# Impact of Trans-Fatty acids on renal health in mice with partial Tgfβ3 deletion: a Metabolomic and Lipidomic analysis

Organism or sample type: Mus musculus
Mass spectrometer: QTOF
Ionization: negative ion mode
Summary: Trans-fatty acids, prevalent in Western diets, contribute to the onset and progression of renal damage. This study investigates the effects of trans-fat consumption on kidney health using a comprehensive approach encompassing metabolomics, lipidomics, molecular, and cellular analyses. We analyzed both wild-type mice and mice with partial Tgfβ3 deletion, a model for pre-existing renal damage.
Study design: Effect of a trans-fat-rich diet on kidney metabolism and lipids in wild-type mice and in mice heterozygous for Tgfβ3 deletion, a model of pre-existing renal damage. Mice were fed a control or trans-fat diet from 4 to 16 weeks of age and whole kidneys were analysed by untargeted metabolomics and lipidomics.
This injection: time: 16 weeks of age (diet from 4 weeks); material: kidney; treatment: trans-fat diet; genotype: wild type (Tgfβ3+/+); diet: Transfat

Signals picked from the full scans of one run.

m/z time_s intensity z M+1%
132.905 494 1.2e3 - -
725.122 497 1.7e3 - -
255.944 497 1.4e3 - -
759.500 498 1.1e3 - -
460.003 499 2.9e3 - -
235.926 500 2.5e3 - -
830.554 500 1.3e3 - -
151.896 500 1.1e3 - -
758.498 501 1.6e3 - -
745.049 501 1.3e3 - -
305.862 501 1.1e3 - -
375.844 503 1.2e3 - -
746.046 505 1.5e3 - -
398.034 506 1.1e3 - -
672.027 509 1.3e3 - -
336.862 511 1.9e3 - -
726.116 512 1.4e3 - -
218.885 514 1.3e3 - -
533.023 515 3.3e3 - -
796.513 515 2.6e3 - -
1077.998 515 1.0e3 - -
295.993 517 2.4e3 - -
336.864 519 1.5e3 - -
164.930 519 1.4e3 - -
296.992 519 1.3e3 - -
797.517 520 1.4e3 - -
193.030 520 1.3e3 - -
225.004 520 1.2e3 - -
884.566 521 1.4e3 - -
431.006 521 1.2e3 - -
172.867 524 1.5e3 - -
917.540 524 1.1e3 - -
369.012 525 1.3e3 - -
188.934 525 1.2e3 - -
289.909 525 1.0e3 - -
812.513 527 1.4e3 - -
522.993 527 1.3e3 - -
218.884 527 1.2e3 - -
523.990 529 1.4e3 - -
370.004 530 3.2e3 - -
376.951 530 1.7e3 - -
816.539 531 1.6e3 - -
327.961 531 1.2e3 - -
757.076 532 1.2e3 - -
292.981 533 1.3e3 - -
456.008 534 1.2e3 - -
192.932 534 1.1e3 - -
374.955 535 3.2e3 - -
329.959 536 1.6e3 - -
957.979 536 1.5e3 - -
386.983 537 1.6e3 - -
400.973 537 1.2e3 - -
956.984 539 2.4e3 2 88
377.949 541 1.0e3 - -
310.966 542 2.4e3 - -
448.977 542 1.8e3 - -
402.976 542 1.4e3 - -
381.988 543 3.1e3 - -
336.859 544 1.5e3 - -
292.986 544 1.2e3 - -
449.972 545 2.2e3 - -
117.934 545 1.1e3 - -
818.552 546 1.6e3 - -
598.008 546 1.3e3 - -
158.892 547 1.0e3 - -
666.070 547 1.0e3 - -
521.993 548 2.8e3 - -
305.862 548 1.1e3 - -
225.917 549 1.8e3 - -
596.011 552 1.8e3 - -
301.933 552 1.7e3 - -
754.503 552 1.5e3 1 53
414.006 552 1.1e3 - -
207.921 552 1.1e3 - -
221.975 553 1.5e3 - -
433.971 553 1.4e3 - -
181.927 556 2.6e3 - -
292.987 556 1.1e3 - -
804.068 556 1.0e3 - -
311.963 558 1.6e3 - -
948.992 559 2.2e3 2 116
239.905 559 1.8e3 - -
258.916 560 1.4e3 - -
228.991 562 2.1e3 - -
366.907 562 1.1e3 - -
158.000 563 1.4e3 - -
208.984 563 1.3e3 - -
263.867 564 1.8e3 - -
202.929 564 1.2e3 - -
945.942 564 1.0e3 - -
930.941 565 3.2e3 1 24
137.900 565 1.4e3 - -
94.981 565 1.2e3 - -
887.670 566 2.8e3 1 72
100.953 566 2.5e3 - -
677.208 566 2.1e3 1 41
552.268 566 2.1e3 1 41
916.623 566 2.0e3 1 56
564.252 566 1.7e3 1 37
667.179 566 1.6e3 1 63
562.297 566 1.3e3 - -
574.279 566 1.1e3 - -
906.597 566 1.1e3 1 80
129.881 567 2.3e3 - -
560.215 567 1.9e3 1 33
546.189 567 1.6e3 - -
495.324 567 1.5e3 - -
99.945 567 1.4e3 - -
336.864 567 1.4e3 - -
548.187 567 1.3e3 - -
188.933 567 1.0e3 - -
221.948 568 3.3e3 - -
104.929 568 1.9e3 - -
406.861 568 1.3e3 - -
299.026 569 1.2e3 - -
554.223 569 1.1e3 - -
142.993 570 1.9e3 - -
147.940 570 1.3e3 - -
95.953 570 1.2e3 - -
322.887 570 1.1e3 - -
304.913 571 2.6e3 - -
420.845 571 1.9e3 - -
320.887 572 3.2e3 - -
176.950 572 1.8e3 - -
93.035 573 1.9e3 - -
189.932 574 1.7e3 - -
740.487 575 1.4e3 1 54
94.995 576 1.4e3 - -
218.884 579 1.5e3 - -
920.595 580 2.5e3 1 57
114.949 581 1.2e3 - -
130.888 582 1.6e3 - -
336.861 585 1.4e3 - -
804.518 585 1.0e3 - -
299.023 586 1.1e3 - -
798.528 589 2.9e3 - -
99.946 589 1.1e3 - -
844.569 591 1.4e3 1 59
742.502 592 1.4e3 - -
746.046 592 1.4e3 - -
842.553 593 1.8e3 1 55
146.923 593 1.1e3 - -
281.967 594 1.7e3 - -
236.952 595 2.2e3 - -
799.532 595 1.4e3 - -
180.917 596 2.1e3 - -
327.962 597 1.0e3 - -
221.969 598 1.5e3 - -
899.530 598 1.2e3 - -
866.553 598 1.0e3 - -
336.861 599 1.3e3 - -
300.937 599 1.0e3 - -
226.998 600 2.6e3 - -
1019.956 600 1.7e3 - -
256.953 602 1.2e3 - -
211.021 603 1.1e3 - -
225.005 603 1.1e3 - -
830.556 603 1.1e3 - -
244.974 605 1.2e3 - -
182.897 606 1.5e3 - -
568.262 609 2.1e3 - -
558.234 609 1.5e3 - -
549.338 609 1.4e3 - -
195.913 609 1.0e3 - -
281.967 611 1.6e3 - -
184.878 611 1.1e3 - -
577.086 612 1.4e3 - -
292.984 612 1.3e3 - -
68.996 612 1.1e3 - -
357.027 613 1.8e3 - -
355.987 614 2.4e3 - -
221.974 614 1.7e3 - -
437.815 615 1.4e3 - -
651.104 615 1.1e3 - -
289.908 617 1.0e3 - -
821.064 618 1.2e3 - -
461.003 618 1.1e3 - -
804.070 618 1.1e3 - -
194.990 619 1.2e3 - -
192.931 620 1.1e3 - -
815.106 621 1.0e3 - -
402.976 622 1.3e3 - -
745.049 623 1.1e3 - -
433.972 624 1.1e3 - -
400.974 625 1.2e3 - -
330.031 626 1.6e3 - -
901.546 627 1.1e3 - -
164.931 628 1.2e3 - -
172.869 628 1.1e3 - -
430.007 630 2.6e3 - -
256.953 630 1.3e3 - -
363.927 630 1.2e3 - -
193.030 630 1.1e3 - -
99.945 632 1.1e3 - -
336.861 633 1.2e3 - -
1038.657 636 1.5e3 1 52
429.048 637 2.8e3 - -
138.907 637 1.6e3 - -
1084.663 637 1.4e3 1 71
403.048 637 1.3e3 - -
369.012 639 1.4e3 - -
1225.743 639 1.1e3 1 70
868.570 640 1.5e3 1 53
221.969 642 1.9e3 - -
467.917 642 1.2e3 - -
235.926 643 3.1e3 - -
794.509 644 2.8e3 1 51
831.094 645 1.6e3 - -
431.005 645 1.2e3 - -
799.141 646 1.5e3 - -
152.898 646 1.0e3 - -
330.954 647 2.7e3 - -
292.986 647 1.1e3 - -
188.947 647 1.0e3 - -
719.534 648 3.1e3 1 47
61.989 648 1.1e3 - -
255.943 649 1.6e3 - -
742.503 649 1.6e3 - -
236.952 651 2.3e3 - -
876.604 652 2.5e3 1 52
430.047 652 1.3e3 - -
394.892 653 1.3e3 - -
798.529 654 2.3e3 1 48
742.545 654 1.6e3 1 51
672.027 654 1.3e3 - -
800.129 656 1.3e3 - -
142.896 656 1.1e3 - -
820.064 657 1.8e3 - -
342.845 657 1.0e3 - -
164.930 658 1.6e3 - -
740.488 658 1.5e3 - -
788.525 658 1.1e3 - -
289.908 659 1.1e3 - -
99.945 660 1.0e3 - -
376.951 661 1.7e3 - -
374.955 663 3.5e3 - -
764.523 663 1.0e3 - -
356.030 664 3.1e3 - -
1068.667 667 2.8e3 1 65
801.132 668 1.1e3 - -
448.976 669 1.9e3 - -
255.941 670 1.3e3 - -
744.048 672 1.7e3 - -
239.906 673 1.6e3 - -
597.011 676 1.2e3 - -
207.975 676 1.1e3 - -
782.532 677 2.6e3 1 45
781.520 677 2.3e3 - -
846.499 677 1.2e3 1 55
176.950 678 1.7e3 - -
241.058 678 1.1e3 - -
460.002 679 3.1e3 - -
100.953 679 1.8e3 - -
398.034 680 1.3e3 - -
144.959 681 1.1e3 - -
891.478 682 1.8e3 1 57
225.916 683 2.1e3 - -
813.537 684 3.1e3 1 57
236.953 684 2.6e3 - -
685.529 684 2.5e3 - -
890.473 684 1.5e3 - -
292.982 684 1.2e3 - -
99.945 685 1.2e3 - -
959.527 685 1.0e3 1 73
817.501 688 1.4e3 1 66
327.185 689 1.3e3 - -
117.933 689 1.0e3 - -
876.496 689 1.0e3 - -
292.987 690 1.3e3 - -
714.552 691 1.2e3 - -
760.558 692 1.8e3 1 53
822.062 692 1.0e3 - -
503.066 693 1.7e3 - -
451.969 693 1.5e3 - -
793.503 693 1.4e3 - -
401.975 693 1.3e3 - -
670.029 695 1.7e3 - -
221.974 696 1.6e3 - -
554.480 696 1.0e3 - -
818.067 697 2.3e3 - -
292.985 697 1.3e3 - -
240.061 698 1.4e3 - -
377.949 698 1.3e3 - -
765.575 700 1.4e3 1 52
183.923 701 1.1e3 - -
301.932 702 2.1e3 - -
146.922 703 1.3e3 - -
449.971 705 2.3e3 - -
282.011 707 1.7e3 - -
100.953 707 1.6e3 - -
297.047 707 1.1e3 - -
336.859 708 1.2e3 - -
192.930 708 1.1e3 - -
598.008 709 1.5e3 - -
770.512 709 1.4e3 - -
763.560 710 1.9e3 - -
523.989 711 1.8e3 - -
465.920 711 1.8e3 - -
242.944 712 1.6e3 - -
880.085 712 1.3e3 - -
443.830 712 1.1e3 - -
855.503 713 1.4e3 - -
363.927 714 1.4e3 - -
291.901 715 1.1e3 - -
327.956 716 1.0e3 - -
189.932 718 1.4e3 - -
129.867 718 1.1e3 - -
237.020 719 1.1e3 - -
521.993 720 3.2e3 - -
292.980 720 1.2e3 - -
288.936 720 1.2e3 - -
748.514 721 1.2e3 - -
266.969 722 1.1e3 - -
596.011 723 2.3e3 - -
256.936 723 2.2e3 - -
295.993 724 2.7e3 - -
819.067 724 1.9e3 - -
248.964 724 1.1e3 - -
181.926 725 2.9e3 - -
879.089 725 1.2e3 - -
371.958 725 1.2e3 - -
100.953 727 1.6e3 - -
160.842 727 1.3e3 - -
329.959 728 1.8e3 - -
326.904 729 1.2e3 - -
99.945 731 1.1e3 - -
534.489 732 1.4e3 - -
669.384 732 1.1e3 - -
202.929 732 1.1e3 - -
522.993 734 1.5e3 - -
413.003 735 2.0e3 - -
281.967 736 1.6e3 - -
129.976 737 1.1e3 - -
420.846 738 2.1e3 - -
221.975 738 1.7e3 - -
118.943 738 1.1e3 - -
296.992 739 1.5e3 - -
155.989 740 1.4e3 - -
258.916 740 1.2e3 - -
327.960 740 1.1e3 - -
771.564 741 1.6e3 1 51
798.530 741 1.2e3 - -
431.004 742 1.3e3 - -
218.884 743 1.3e3 - -
211.021 745 1.0e3 - -
782.533 746 1.9e3 1 57
300.937 746 1.2e3 - -
534.021 747 2.7e3 - -
368.006 747 1.2e3 - -
852.576 747 1.1e3 - -
807.504 748 2.8e3 1 58
945.510 748 1.3e3 - -
906.539 748 1.2e3 - -
848.495 748 1.1e3 - -
960.476 749 2.4e3 - -
877.523 749 2.4e3 - -
820.533 749 1.8e3 1 52
897.494 749 1.7e3 1 51
914.471 749 1.3e3 - -
915.476 750 3.0e3 1 45
843.513 750 1.4e3 - -
874.141 750 1.4e3 - -
764.552 750 1.4e3 1 57
518.038 750 1.2e3 - -
158.980 751 3.3e3 - -
775.533 751 2.6e3 - -
568.495 751 1.3e3 - -
307.969 751 1.2e3 - -
799.532 752 3.1e3 - -
737.534 752 3.1e3 1 46
951.526 752 1.4e3 1 54
983.463 752 1.3e3 1 53
1009.418 752 1.1e3 - -
819.515 753 2.8e3 - -
961.480 754 2.0e3 1 44
780.517 755 2.3e3 1 45
847.490 755 2.2e3 - -
255.941 755 1.3e3 - -
946.503 755 1.2e3 - -
982.457 755 1.1e3 - -
890.489 755 1.0e3 - -
796.539 756 1.4e3 - -
822.540 758 1.6e3 - -
239.906 758 1.3e3 - -
371.005 759 1.3e3 - -
494.878 759 1.2e3 - -
433.973 759 1.1e3 - -
152.897 759 1.1e3 - -
776.538 759 1.0e3 - -
221.950 761 2.8e3 - -
444.020 763 1.7e3 - -
738.523 763 1.2e3 - -
772.522 765 3.2e3 - -
131.897 765 1.1e3 - -
162.951 765 1.0e3 - -
795.518 768 2.1e3 - -
218.884 768 1.4e3 - -
192.931 770 1.1e3 - -
340.985 772 1.9e3 - -
236.968 772 1.2e3 - -
